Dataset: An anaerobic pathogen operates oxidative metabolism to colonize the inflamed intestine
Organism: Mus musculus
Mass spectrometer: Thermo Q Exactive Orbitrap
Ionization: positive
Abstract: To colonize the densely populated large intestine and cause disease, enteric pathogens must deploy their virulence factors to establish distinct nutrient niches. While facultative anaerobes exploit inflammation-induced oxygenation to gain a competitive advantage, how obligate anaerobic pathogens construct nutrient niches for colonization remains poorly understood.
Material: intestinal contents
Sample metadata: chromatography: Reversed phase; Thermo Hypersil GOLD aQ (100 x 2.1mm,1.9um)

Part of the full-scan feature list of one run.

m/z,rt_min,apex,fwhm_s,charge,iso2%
84.0812,21.78,5.4e6,2,-,-
118.0861,21.81,1.8e6,7,-,-
80.0498,21.81,1.5e6,2,-,-
74.0964,21.82,1.4e6,3,-,-
162.0761,21.82,8.9e5,11,-,-
84.0812,21.84,5.6e6,3,-,-
84.0813,21.84,4.8e6,1,-,-
84.0812,21.85,5.8e6,1,1,-
111.0201,21.86,1.8e6,3,-,-
92.0372,21.86,1.1e6,8,-,-
83.0608,21.86,1.8e6,5,-,-
84.0812,21.87,5.6e6,1,1,-
84.0812,21.88,5.6e6,1,1,-
80.0498,21.88,1.6e6,2,-,-
84.0812,21.88,5.3e6,1,-,-
84.0812,21.90,5.8e6,2,-,-
83.0609,21.90,1.8e6,2,-,-
118.0861,21.90,1.8e6,1,-,-
74.0964,21.91,1.3e6,1,-,-
83.0609,21.92,1.5e6,3,-,-
83.0609,21.92,1.7e6,1,-,-
80.0498,21.92,1.6e6,2,-,-
84.0812,21.92,5.5e6,2,1,-
80.0498,21.93,1.6e6,1,-,-
74.0964,21.95,1.3e6,2,-,-
84.0812,21.98,5.4e6,2,-,-
80.0498,21.98,1.6e6,2,-,-
74.0964,21.98,1.2e6,3,-,-
84.0812,21.98,5.5e6,1,-,-
118.0861,21.99,1.6e6,1,-,-
83.0609,21.99,1.8e6,2,-,-
111.0201,21.99,1.7e6,2,-,-
80.0498,21.99,1.6e6,3,-,-
84.0812,22.00,6.0e6,2,1,-
90.5262,22.00,8.5e5,12,-,-
83.0609,22.01,1.8e6,1,-,-
74.0964,22.02,1.2e6,2,-,-
83.0609,22.02,1.8e6,1,-,-
84.0812,22.03,5.9e6,2,-,-
80.0498,22.03,1.6e6,3,-,-
118.0862,22.03,1.6e6,2,-,-
74.0964,22.04,1.2e6,2,-,-
84.0813,22.04,5.4e6,1,-,-
83.0609,22.05,1.6e6,1,-,-
84.0813,22.06,5.3e6,2,-,-
83.0609,22.07,1.8e6,3,-,-
84.0812,22.08,5.9e6,2,-,-
118.0862,22.08,1.8e6,4,-,-
111.0202,22.08,1.8e6,5,-,-
74.0964,22.08,1.3e6,5,-,-
162.0761,22.08,9.5e5,19,-,-
80.0498,22.08,1.6e6,2,-,-
84.0812,22.10,5.4e6,2,-,-
84.0812,22.11,5.8e6,1,-,-
83.0609,22.13,1.9e6,3,-,-
80.0498,22.13,1.6e6,5,-,-
84.0812,22.13,5.8e6,3,1,-
111.0201,22.13,1.7e6,2,-,-
83.0609,22.15,1.6e6,2,-,-
84.0812,22.16,5.4e6,1,-,-
111.0202,22.17,1.8e6,2,-,-
84.0812,22.18,5.4e6,1,-,-
83.0609,22.21,1.7e6,1,1,-
84.0812,22.21,5.6e6,1,1,-
83.0609,22.22,1.8e6,2,-,-
80.0499,22.22,1.5e6,1,-,-
118.0863,22.22,1.5e6,2,-,-
83.0609,22.24,1.5e6,1,-,-
84.0812,22.26,5.7e6,3,-,-
118.0862,22.27,1.7e6,3,-,-
228.1959,22.27,1.2e6,3,-,-
162.0762,22.27,9.4e5,4,-,-
226.1802,22.28,2.0e6,2,-,-
84.0812,22.30,5.9e6,4,-,-
431.3845,22.32,3.6e6,8,-,-
226.1803,22.32,2.7e6,6,-,-
84.0813,22.33,5.3e6,1,-,-
84.0812,22.33,5.7e6,1,-,-
408.3085,22.33,1.1e6,8,1,3
84.0812,22.34,5.7e6,1,-,-
83.0609,22.34,2.1e6,7,-,-
228.1960,22.34,1.5e6,6,1,-
432.3878,22.34,9.3e5,8,1,-
84.0812,22.34,6.2e6,2,-,-
111.0202,22.34,1.7e6,4,-,-
92.0372,22.34,1.1e6,19,-,-
80.0498,22.35,1.7e6,7,-,-
118.0862,22.36,1.8e6,5,-,-
80.0498,22.36,1.7e6,6,-,-
162.0762,22.36,9.2e5,7,-,-
80.0498,22.37,1.6e6,1,-,-
84.0813,22.38,5.0e6,2,-,-
118.0862,22.38,1.7e6,2,-,-
83.0609,22.39,1.8e6,2,-,-
90.5262,22.39,8.8e5,3,-,-
84.0813,22.41,6.0e6,2,-,-
83.0609,22.41,1.8e6,1,-,-
111.0202,22.41,1.6e6,1,-,-
162.0762,22.41,9.0e5,2,-,-
118.0863,22.42,1.6e6,2,-,-
84.0812,22.43,5.6e6,3,-,-
83.0609,22.43,1.9e6,2,-,-
84.0813,22.46,5.2e6,1,-,-
83.0609,22.48,1.9e6,3,-,-
111.0201,22.48,1.7e6,4,-,-
162.0761,22.48,8.9e5,4,-,-
90.5262,22.48,8.4e5,9,-,-
84.0812,22.49,6.0e6,2,-,-
83.0609,22.50,1.9e6,1,-,-
118.0861,22.51,1.5e6,2,-,-
80.0498,22.51,1.6e6,2,-,-
74.0964,22.52,1.0e6,2,-,-
111.0201,22.53,1.7e6,3,-,-
92.0372,22.53,1.0e6,3,-,-
80.0498,22.54,1.7e6,2,-,-
84.0812,22.54,5.5e6,1,-,-
83.0608,22.54,1.8e6,2,-,-
80.0498,22.55,1.6e6,2,-,-
118.0861,22.55,1.5e6,2,-,-
74.0964,22.55,1.0e6,1,-,-
84.0812,22.55,5.4e6,1,-,-
83.0608,22.56,1.8e6,2,-,-
111.0201,22.56,1.7e6,2,-,-
118.0861,22.56,1.6e6,2,-,-
162.0761,22.58,9.1e5,3,-,-
84.0812,22.59,5.7e6,2,-,-
83.0609,22.59,1.7e6,2,-,-
111.0201,22.59,1.6e6,1,-,-
118.0861,22.59,1.7e6,4,-,-
74.0964,22.59,1.0e6,10,-,-
84.0812,22.65,5.8e6,3,-,-
83.0609,22.67,1.8e6,3,-,-
80.0498,22.67,1.6e6,3,-,-
118.0862,22.67,1.6e6,4,-,-
111.0202,22.69,1.7e6,4,-,-
84.0812,22.70,5.8e6,2,-,-
90.5262,22.70,8.7e5,6,-,-
92.0372,22.71,1.1e6,16,-,-
84.0812,22.72,5.8e6,4,-,-
74.0964,22.72,9.1e5,1,-,-
118.0862,22.73,1.6e6,2,-,-
80.0498,22.73,1.6e6,1,-,-
111.0202,22.76,1.7e6,4,-,-
118.0861,22.76,1.6e6,3,-,-
84.0813,22.77,5.8e6,1,-,-
83.0609,22.77,2.0e6,3,-,-
118.0862,22.77,1.7e6,3,-,-
80.0498,22.77,1.7e6,3,-,-
226.1802,22.78,1.5e6,3,-,-
84.0812,22.78,5.9e6,1,1,-
80.0498,22.79,1.6e6,3,-,-
431.3844,22.80,2.8e6,8,-,-
226.1803,22.80,1.6e6,6,-,-
84.0813,22.80,5.7e6,2,1,-
83.0609,22.81,2.1e6,2,-,-
111.0202,22.81,1.7e6,3,-,-
244.1908,22.81,1.1e6,8,1,-
228.1960,22.81,2.0e6,8,1,1
84.0812,22.84,5.9e6,2,1,-
84.0812,22.85,5.5e6,2,1,-
80.0498,22.85,1.7e6,7,-,-
92.0372,22.85,1.1e6,4,-,-
90.5262,22.85,9.0e5,11,-,-
74.0964,22.87,9.4e5,5,-,-
83.0609,22.88,1.9e6,10,-,-
118.0862,22.90,1.8e6,2,-,-
84.0813,22.90,5.1e6,1,-,-
162.0762,22.92,1.0e6,13,1,-
84.0812,22.93,5.5e6,2,1,-
80.0498,22.94,1.5e6,2,-,-
162.0762,22.96,1.1e6,10,-,-
84.0812,22.96,5.6e6,2,-,-
80.0498,22.96,1.6e6,2,-,-
118.0862,22.98,2.0e6,3,-,-
92.0372,22.98,1.1e6,7,-,-
84.0812,22.99,5.7e6,2,-,-
111.0201,22.99,1.6e6,7,-,-
84.0812,23.00,5.6e6,1,-,-
118.0862,23.00,1.8e6,2,-,-
80.0498,23.00,1.6e6,4,-,-
84.0812,23.01,5.6e6,2,-,-
83.0609,23.01,1.8e6,3,-,-
83.0609,23.02,1.5e6,1,-,-
90.5262,23.02,8.5e5,6,-,-
80.0498,23.04,1.5e6,2,-,-
118.0862,23.04,1.7e6,2,-,-
111.0202,23.04,1.6e6,3,-,-
74.0964,23.04,8.8e5,16,-,-
80.0498,23.05,1.6e6,1,-,-
80.0498,23.06,1.5e6,1,-,-
84.0812,23.08,5.2e6,1,-,-
84.0813,23.08,5.5e6,1,-,-
80.0498,23.09,1.6e6,3,-,-
111.0202,23.10,1.7e6,3,-,-
84.0812,23.10,5.8e6,2,-,-
92.0372,23.11,1.1e6,7,-,-
84.0812,23.11,5.9e6,1,-,-
83.0609,23.11,1.9e6,4,1,-
84.0813,23.13,5.3e6,1,-,-
118.0862,23.13,1.5e6,1,-,-
